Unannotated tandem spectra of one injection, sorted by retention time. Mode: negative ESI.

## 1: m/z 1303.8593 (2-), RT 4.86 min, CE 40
strong (>30%): 1294.3542 1294.8568 1295.3572 1303.8608
medium (5-30%): 182.0212 221.0658 242.0428 268.0582 383.1198 1172.8301 1244.3423 1244.8376 1253.3533 1253.8416 1285.3505 1285.8508 1286.3445 2346.6509

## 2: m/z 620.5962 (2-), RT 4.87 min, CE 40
strong (>30%): 111.0186 134.0460 170.0383 620.5959
medium (5-30%): 96.9685 128.0340 158.9239 174.9791 211.0006 303.4582 305.0174 469.0510 535.0739 608.1038 633.0905
weak (<5%): 192.9893 553.0684 695.9911

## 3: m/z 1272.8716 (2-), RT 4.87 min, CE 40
strong (>30%): 1222.8638 1223.3563 1272.8699
medium (5-30%): 182.0213 221.0660 242.0421 383.1192 545.1729 668.1787 1154.3433 1172.8558 1173.3419 1203.8555 1213.8607 1214.3490 1223.8424 1263.8640 1264.3634

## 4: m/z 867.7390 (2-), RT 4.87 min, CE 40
strong (>30%): 140.0106 767.7222 817.7305 818.2303 867.7383
medium (5-30%): 182.0214 221.0657 242.0428 383.1186 506.1268 657.6923 668.1807 758.7185 768.2240 808.7261 830.2332 858.7323 992.2877

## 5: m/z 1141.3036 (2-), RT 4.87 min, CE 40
strong (>30%): 1132.3015 1132.7924 1141.3060
medium (5-30%): 182.0213 242.0428 383.1182 1082.2869 1091.2961 1091.7970 1123.2963 1123.7885 1133.2701
weak (<5%): 221.0655 268.0589 881.2509 1082.7819 1640.5035 2022.5531

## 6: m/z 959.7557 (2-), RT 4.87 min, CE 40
strong (>30%): 140.0105 182.0213 799.7184 800.2173 849.7255 899.7344 909.7487 910.2476 950.7498 959.7559
medium (5-30%): 242.0433 268.0593 348.0455 850.2271 900.2375 900.7391 901.2513 951.2435

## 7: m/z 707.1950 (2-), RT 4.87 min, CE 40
strong (>30%): 607.1796 657.1874 657.6885 707.1954
medium (5-30%): 99.0074 101.0233 113.0231 117.0180 128.0339 139.0000 153.0158 181.0108 225.0371 243.0481 387.0907 576.1606 607.6815 626.1688

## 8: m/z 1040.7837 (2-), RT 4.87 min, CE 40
strong (>30%): 880.7459 930.7544 990.7759 991.2755 1040.7794
medium (5-30%): 182.0214 221.0664 242.0421 268.0591 348.0466 383.1200 881.2465 931.2526 980.7619 981.7654 991.7762 1031.7676 1032.2722

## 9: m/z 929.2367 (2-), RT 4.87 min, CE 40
strong (>30%): 140.0105 869.2495 879.2334 929.2430
medium (5-30%): 182.0213 221.0653 242.0429 243.0483 383.1188 788.2219 819.2403 819.7396 869.7493 870.2314 879.7366 920.2386 920.7404 1316.3763

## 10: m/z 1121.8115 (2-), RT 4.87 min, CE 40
strong (>30%): 961.7711 1071.8005 1072.3019 1121.8020
medium (5-30%): 158.9240 182.0213 221.0663 268.0592 383.1189 402.9939 962.2768 1011.7816 1012.2845 1061.7889 1062.7963 1063.2982 1112.7927 1113.2816

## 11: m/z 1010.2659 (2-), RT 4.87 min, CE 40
strong (>30%): 140.0105 950.2753 950.7744 1010.2685
medium (5-30%): 182.0215 221.0659 242.0431 243.0487 383.1196 869.2502 869.7468 900.2699 900.7696 951.2707 960.2609 960.7592 1001.2661 1001.7653

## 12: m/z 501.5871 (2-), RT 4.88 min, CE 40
strong (>30%): 78.9578 110.0346 111.0188 134.0458 211.0004 217.0836 261.0735 501.5834
medium (5-30%): 72.8664 79.3347 88.8647 96.9683 111.0261 174.0408 217.0468 258.4821 303.4356 694.1503

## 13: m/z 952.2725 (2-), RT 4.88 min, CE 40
strong (>30%): 788.2211 869.2482 869.7496
medium (5-30%): 139.0000 153.0159 161.0450 181.0107 221.0663 225.0373 243.0478 383.1190 387.0887 405.1009 788.7245 819.2397 819.7374 870.2527
weak (<5%): 567.1583

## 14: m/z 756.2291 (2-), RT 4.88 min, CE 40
strong (>30%): 383.1188 565.1690 646.1964 646.6973 756.2261
medium (5-30%): 113.0230 161.0445 179.0550 221.0659 535.1583 544.1646 545.1718 565.6699 596.1880 616.1846 696.2040 707.2244 747.2206

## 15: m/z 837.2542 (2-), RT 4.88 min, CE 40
strong (>30%): 383.1189 646.1963 677.2145 727.2233 727.7236 837.2529
medium (5-30%): 161.0444 221.0659 545.1718 565.1682 616.1854 625.1902 646.6977 697.2131 707.2250 777.2318 828.2495 869.2789

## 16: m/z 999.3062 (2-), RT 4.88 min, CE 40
strong (>30%): 221.0660 383.1191 808.2503 808.7512 889.2768 889.7777 999.3060
medium (5-30%): 161.0444 545.1719 707.2251 778.2404 839.2683 859.2646 869.2789 890.2781 939.2856 990.3030 990.8014

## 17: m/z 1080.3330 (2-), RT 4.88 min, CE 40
strong (>30%): 221.0660 383.1190 889.2762 970.3037 970.8014 1080.3314
medium (5-30%): 161.0444 545.1715 707.2255 869.2786 889.7773 920.2948 940.2923 971.2996 1020.3112 1020.8104 1071.3260 1071.8259

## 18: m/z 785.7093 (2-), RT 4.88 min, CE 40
strong (>30%): 140.0106 576.6653 686.6953 736.7036 737.2041 787.2131
medium (5-30%): 113.0215 182.0214 221.0660 242.0429 383.1194 506.1277 668.1813 677.6907 687.1968 727.6984 830.2355 1154.3405

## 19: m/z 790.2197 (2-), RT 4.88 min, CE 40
strong (>30%): 626.1684 657.1867 707.1959 707.6965
medium (5-30%): 113.0231 117.0182 139.0000 153.0159 181.0110 225.0375 243.0483 383.1189 387.0892 405.1003 567.1548 626.6689 657.6884 708.1993

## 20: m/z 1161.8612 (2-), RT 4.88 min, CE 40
strong (>30%): 221.0658 383.1187 970.3035 1051.3285 1051.8295 1161.8523
medium (5-30%): 161.0444 545.1714 707.2250 869.2779 970.8011 1001.3190 1052.3276 1101.3387 1102.3353 1111.3196 1152.3484 1152.8447

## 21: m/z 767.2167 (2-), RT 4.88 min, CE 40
strong (>30%): 626.1686 657.1868 707.1954 707.6959
medium (5-30%): 113.0230 117.0179 138.9998 153.0156 181.0108 225.0371 243.0483 383.1194 387.0893 405.1006 576.1594 607.1790 626.6708 657.6882

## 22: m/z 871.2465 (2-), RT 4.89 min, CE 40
strong (>30%): 707.1960 738.2139 788.2222 788.7228
medium (5-30%): 138.9998 153.0159 181.0109 221.0658 225.0373 243.0479 383.1196 387.0890 405.1008 657.1882 707.6972 738.7149 789.2204
weak (<5%): 820.7435

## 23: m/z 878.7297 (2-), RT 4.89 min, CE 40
strong (>30%): 140.0105 718.6917 768.7004 818.7081 828.7216 829.2213 878.7276
medium (5-30%): 182.0216 221.0672 242.0428 268.0588 348.0445 690.1667 719.1914 769.1993 819.2045 819.7194 869.7209

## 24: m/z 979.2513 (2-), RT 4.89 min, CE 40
strong (>30%): 140.0105 970.2466 979.2520
medium (5-30%): 182.0214 217.6864 242.0428 268.0584 383.1172 719.1942 920.2397 929.2445 929.7465 961.2412 961.7390 970.7458 971.2474 1316.3867
weak (<5%): 221.0654

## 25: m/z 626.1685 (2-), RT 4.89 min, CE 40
strong (>30%): 99.0075 101.0231 113.0231 383.1188 484.6445 515.6629 565.6708 576.1602 626.1686
medium (5-30%): 89.0231 117.0180 161.0445 181.0108 221.0663 243.0478 526.1514 545.1511 576.6609

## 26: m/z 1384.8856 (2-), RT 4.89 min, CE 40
strong (>30%): 1366.3715 1366.8776 1375.3783 1375.8793 1376.3778 1384.8843
medium (5-30%): 221.0665 242.0426 383.1169 1124.3319 1124.8267 1315.3542 1315.8591 1316.3625 1325.3600 1334.3817 1334.8931 1367.3544

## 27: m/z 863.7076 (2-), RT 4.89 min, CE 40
strong (>30%): 703.6769 704.1767 753.6777 803.6924 804.6967 813.7027 863.7112
medium (5-30%): 171.9455 303.4576 598.0875 601.6407 622.6483 732.6800 754.1870 804.1920 805.2014 814.2130 922.1986

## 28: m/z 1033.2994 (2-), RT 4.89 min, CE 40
strong (>30%): 869.2506 950.2751 950.7740
medium (5-30%): 161.0440 181.0106 195.0267 221.0655 225.0376 243.0481 383.1207 387.0899 405.0994 707.2277 819.2426 869.7482 900.2649 900.7698 951.2648

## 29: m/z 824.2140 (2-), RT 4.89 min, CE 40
strong (>30%): 217.6417
medium (5-30%): 117.0179 181.0114 217.6679 228.9339 303.4669 387.0917 718.1884 1296.4310 1440.8419 1535.4626

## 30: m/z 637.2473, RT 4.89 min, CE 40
strong (>30%): 128.0340 637.2443
medium (5-30%): 78.9579 102.0547 146.0447 168.1293 205.0598 275.0880 304.7462 365.9926

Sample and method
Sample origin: Edwardsiella tarda
Instrument: Agilent 6470A
Sample: material: Bacterial cells; time: 5 h; strain: ATCC 15947; treatment: control (no arginine); medium: M9 minimal medium; sample source: Wild-type
Data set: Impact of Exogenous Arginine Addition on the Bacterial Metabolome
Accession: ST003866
